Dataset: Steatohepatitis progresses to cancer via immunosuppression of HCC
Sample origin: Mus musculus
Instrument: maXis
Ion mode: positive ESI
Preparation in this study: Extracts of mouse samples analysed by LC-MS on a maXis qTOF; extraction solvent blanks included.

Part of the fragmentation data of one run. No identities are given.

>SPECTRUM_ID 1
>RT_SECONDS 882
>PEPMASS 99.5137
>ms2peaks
* 74.9380	28
* 76.9361	54
* 88.0060	437
* 93.0058	44
* 97.0115	999
* 98.0069	265

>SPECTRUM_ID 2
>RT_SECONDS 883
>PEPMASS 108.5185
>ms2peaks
* 79.9499	171
* 83.9964	212
* 87.0045	424
* 88.0037	301
* 89.9522	157
* 91.9625	171
* 97.0134	116
* 98.0144	999

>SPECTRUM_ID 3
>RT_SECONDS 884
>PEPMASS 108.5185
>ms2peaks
* 78.0011	217
* 87.0065	740
* 88.0072	185
* 93.0088	162
* 96.0110	435
* 97.0106	999
* 98.0148	601
* 98.1284	194
* 104.0371	176
* 105.0137	166

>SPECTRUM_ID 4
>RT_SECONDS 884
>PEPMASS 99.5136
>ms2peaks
* 79.0016	38
* 87.9721	21
* 88.0060	373
* 89.0009	22
* 92.9468	29
* 96.0098	24
* 97.0110	999
* 98.0089	112

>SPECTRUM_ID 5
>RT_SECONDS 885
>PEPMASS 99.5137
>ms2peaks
* 74.9380	46
* 78.0022	119
* 87.0053	999
* 88.0065	425
* 89.0038	100
* 90.9475	53
* 92.9494	68
* 96.0111	758
* 97.0100	860
* 98.0093	175

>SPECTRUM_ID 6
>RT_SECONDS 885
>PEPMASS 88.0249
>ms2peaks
* 74.9393	68
* 77.9998	205
* 78.9109	56
* 82.9966	156
* 86.0080	999
* 86.0522	110

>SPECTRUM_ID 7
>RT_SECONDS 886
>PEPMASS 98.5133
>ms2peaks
* 78.0019	79
* 86.0093	63
* 87.0059	999
* 88.0052	53
* 88.9508	21
* 90.0072	39
* 90.9497	58
* 95.0128	129
* 96.0112	755
* 97.0104	99

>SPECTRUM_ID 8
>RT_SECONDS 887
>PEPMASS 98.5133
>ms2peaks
* 77.9996	62
* 85.0881	14
* 86.0079	79
* 87.0059	999
* 88.0082	20
* 89.0038	20
* 90.9501	59
* 95.0136	74
* 96.0109	931
* 97.0112	50

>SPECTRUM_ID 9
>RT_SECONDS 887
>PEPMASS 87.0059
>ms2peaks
* 81.8939	320
* 87.0052	999

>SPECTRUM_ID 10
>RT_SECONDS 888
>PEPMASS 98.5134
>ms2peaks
* 77.0008	19
* 78.0004	74
* 86.0083	149
* 87.0055	999
* 88.0059	22
* 90.0087	16
* 90.9492	60
* 95.0135	48
* 96.0108	928
* 97.0090	38

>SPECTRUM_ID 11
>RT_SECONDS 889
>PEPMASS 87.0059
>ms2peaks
* 77.0036	403
* 82.0001	653
* 85.0103	865
* 87.0029	999

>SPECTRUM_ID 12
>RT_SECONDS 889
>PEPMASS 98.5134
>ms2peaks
* 78.0019	80
* 84.9732	13
* 86.0074	24
* 87.0058	999
* 87.1204	11
* 88.0064	31
* 90.9509	21
* 95.0132	48
* 96.0113	569
* 97.0120	38

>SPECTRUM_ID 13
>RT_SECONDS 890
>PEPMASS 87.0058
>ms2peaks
* 77.0046	999
* 84.0172	344
* 84.0540	477
* 87.0058	322

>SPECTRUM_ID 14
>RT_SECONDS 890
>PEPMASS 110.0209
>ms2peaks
* 78.0015	93
* 86.0078	82
* 87.0057	999
* 95.0130	57
* 96.0108	809
* 98.0149	70
* 99.0145	427
* 99.9495	46
* 105.0161	83
* 108.0203	35

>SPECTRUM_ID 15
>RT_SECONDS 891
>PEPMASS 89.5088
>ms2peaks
* 78.0014	51
* 86.0087	56
* 87.0061	999
* 88.0061	42

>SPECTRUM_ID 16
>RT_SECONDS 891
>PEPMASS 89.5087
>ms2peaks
* 78.0013	75
* 86.0085	63
* 87.0058	999

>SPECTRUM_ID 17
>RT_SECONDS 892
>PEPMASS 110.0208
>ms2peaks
* 78.0006	106
* 86.0081	45
* 87.0058	999
* 95.0135	39
* 96.0107	708
* 97.0131	46
* 98.0153	101
* 99.0142	341
* 105.0158	57
* 108.0191	47

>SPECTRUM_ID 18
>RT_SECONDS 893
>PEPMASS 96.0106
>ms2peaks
* 81.0354	573
* 86.0048	999
* 87.0062	589
* 88.0059	639
* 88.9561	377
* 93.0154	672
* 96.0098	508

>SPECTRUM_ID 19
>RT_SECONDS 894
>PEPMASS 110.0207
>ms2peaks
* 78.0006	92
* 86.0072	54
* 87.0058	999
* 95.0123	46
* 96.0104	796
* 97.0117	53
* 98.0160	100
* 99.0148	314
* 99.9480	50
* 108.0193	53

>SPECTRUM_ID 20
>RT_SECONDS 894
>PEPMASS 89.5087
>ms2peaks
* 78.0010	82
* 82.9996	25
* 86.0089	91
* 87.0058	999

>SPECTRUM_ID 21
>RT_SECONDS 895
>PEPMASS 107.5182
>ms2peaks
* 77.0028	135
* 79.0221	126
* 84.0176	305
* 86.0081	999
* 87.0064	140
* 93.0217	253
* 95.0125	846
* 96.0090	205
* 97.9561	227
* 105.0209	153

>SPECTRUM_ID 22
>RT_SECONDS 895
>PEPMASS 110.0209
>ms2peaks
* 78.0011	135
* 86.0080	93
* 87.0059	999
* 95.0127	55
* 96.0105	782
* 97.0105	39
* 98.0153	154
* 99.0148	377
* 99.9491	47
* 105.0161	65

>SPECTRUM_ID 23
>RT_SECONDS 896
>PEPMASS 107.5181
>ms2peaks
* 77.0048	178
* 82.9848	171
* 84.0164	235
* 86.0096	999
* 94.0205	271
* 95.0120	699
* 96.0093	314
* 98.0152	221
* 98.0395	185
* 106.0170	214

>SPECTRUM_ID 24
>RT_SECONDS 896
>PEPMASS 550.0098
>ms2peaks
* 115.9603	330
* 133.9712	165
* 247.9334	60
* 525.9916	60
* 526.5026	79
* 526.9907	999
* 527.4955	216
* 527.9921	53
* 528.5066	56
* 538.4992	132

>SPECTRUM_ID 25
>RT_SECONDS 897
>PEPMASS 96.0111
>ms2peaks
* 78.0017	76
* 81.9396	35
* 82.9991	28
* 86.0082	161
* 86.8930	16
* 86.9686	21
* 87.0061	999
* 88.0073	32
* 90.9492	88
* 96.0109	546

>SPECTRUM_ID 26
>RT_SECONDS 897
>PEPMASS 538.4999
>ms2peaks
* 417.0973	195
* 433.9579	200
* 475.1103	191
* 477.7639	178
* 480.6966	213
* 483.6929	278
* 493.1213	295
* 498.4935	387
* 510.0043	999
* 519.0322	200

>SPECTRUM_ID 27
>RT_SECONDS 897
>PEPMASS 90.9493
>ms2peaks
* 78.0004	59
* 80.0012	14
* 81.9396	12
* 82.9985	12
* 83.9333	23
* 87.0058	999
* 87.0660	12
* 87.1072	19
* 89.0019	20
* 90.9491	125

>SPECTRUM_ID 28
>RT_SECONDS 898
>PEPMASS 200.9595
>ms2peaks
* 114.9709	899
* 118.9434	465
* 128.9512	795
* 135.9458	480
* 136.9536	663
* 146.9617	428
* 153.9556	562
* 158.9627	999
* 176.9706	565
* 177.9578	376

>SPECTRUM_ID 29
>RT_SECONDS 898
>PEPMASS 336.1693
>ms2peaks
* 128.9861	528
* 163.0257	500
* 201.0443	514
* 223.0104	485
* 240.0544	542
* 252.9056	485
* 266.9124	842
* 313.2063	614
* 333.1475	999
* 334.1515	614

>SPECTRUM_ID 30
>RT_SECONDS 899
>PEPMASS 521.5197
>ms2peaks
* 151.0202	189
* 247.9359	157
* 335.1803	161
* 451.4945	375
* 451.9358	177
* 452.3717	161
* 497.8700	181
* 498.4924	479
* 501.1290	294
* 507.4975	999

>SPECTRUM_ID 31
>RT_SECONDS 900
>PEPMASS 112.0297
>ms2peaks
* 78.0016	122
* 87.0065	999
* 88.0059	128
* 90.9497	212
* 96.0105	447
* 97.0109	175
* 99.0142	88
* 99.9491	217
* 106.0162	118
* 109.9437	60

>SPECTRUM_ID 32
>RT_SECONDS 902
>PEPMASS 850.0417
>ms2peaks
* 368.9807	90
* 451.9515	95
* 471.9584	102
* 543.9589	165
* 655.9762	99
* 675.9857	387
* 807.3469	94
* 807.9958	999
* 808.9868	144
* 850.0490	524
